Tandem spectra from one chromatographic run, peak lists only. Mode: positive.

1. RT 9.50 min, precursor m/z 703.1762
184.0732,100
423.1231,34
339.2896,27
117.0917,22
367.0649,19
701.4987,18
233.1759,17
701.4597,17
175.1303,16
340.2928,16

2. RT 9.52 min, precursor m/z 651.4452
337.1056,100
651.4442,60
649.4366,20
338.1085,14
227.1960,10
585.4334,8
455.3694,8
505.3329,8
85.0569,7
491.3322,7

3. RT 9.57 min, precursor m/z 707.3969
707.3946,100
651.3342,10
365.1335,5
184.0729,5
366.1322,4
705.3850,3
295.0087,3
652.3461,3
297.0139,3
577.2584,3

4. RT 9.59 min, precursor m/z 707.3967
707.3965,100
365.1367,20
651.3329,12
577.2566,11
333.0365,11
295.0057,10
705.4590,10
705.3774,6
652.3353,5
313.0234,5

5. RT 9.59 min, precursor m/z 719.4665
719.4708,100
717.4568,38
423.2007,24
337.1037,14
239.0923,14
667.3322,13
531.3629,12
311.0777,11
532.3668,11
177.1132,10

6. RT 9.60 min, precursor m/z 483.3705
481.3669,100
131.0816,24
135.0873,24
198.1332,24
480.3531,24
313.2344,22
211.1286,22
191.1068,21
136.1174,20
226.0406,20

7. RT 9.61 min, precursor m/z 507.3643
507.3668,100
505.3585,15
113.1011,11
179.1051,10
157.1180,10
121.0981,9
421.2410,9
243.2431,9
127.0816,9
111.0746,9

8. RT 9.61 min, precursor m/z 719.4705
719.4704,100
717.4443,12
423.1978,11
531.3597,11
211.0934,9
227.1266,9
367.1407,8
264.9918,7
133.0859,7
717.5351,7

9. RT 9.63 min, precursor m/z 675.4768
365.1335,100
673.4663,65
337.1034,50
672.5247,27
366.1356,20
509.4146,18
672.4730,18
323.2529,17
657.4955,15
657.4576,13

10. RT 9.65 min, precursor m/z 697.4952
695.4013,100
227.1250,28
175.1333,24
233.1736,21
694.4690,16
415.2313,15
697.4974,14
369.0794,11
491.3719,9
680.4918,9

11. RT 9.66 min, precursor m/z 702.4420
295.0074,100
313.0169,82
297.0220,45
315.0327,34
249.0019,32
267.0138,28
369.0853,27
184.0719,26
223.0232,21
323.0719,18

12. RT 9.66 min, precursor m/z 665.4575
665.4615,100
663.4725,28
663.4101,17
409.2184,9
505.3515,9
143.1049,5
662.4672,5
663.3515,4
455.3642,4
125.0970,4

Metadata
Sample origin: Homo sapiens
Instrument: maXis
Study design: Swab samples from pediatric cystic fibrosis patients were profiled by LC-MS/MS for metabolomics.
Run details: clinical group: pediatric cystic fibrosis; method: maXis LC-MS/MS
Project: Pediatric CF samples
Keywords: Cystic fibrosis, pediatric
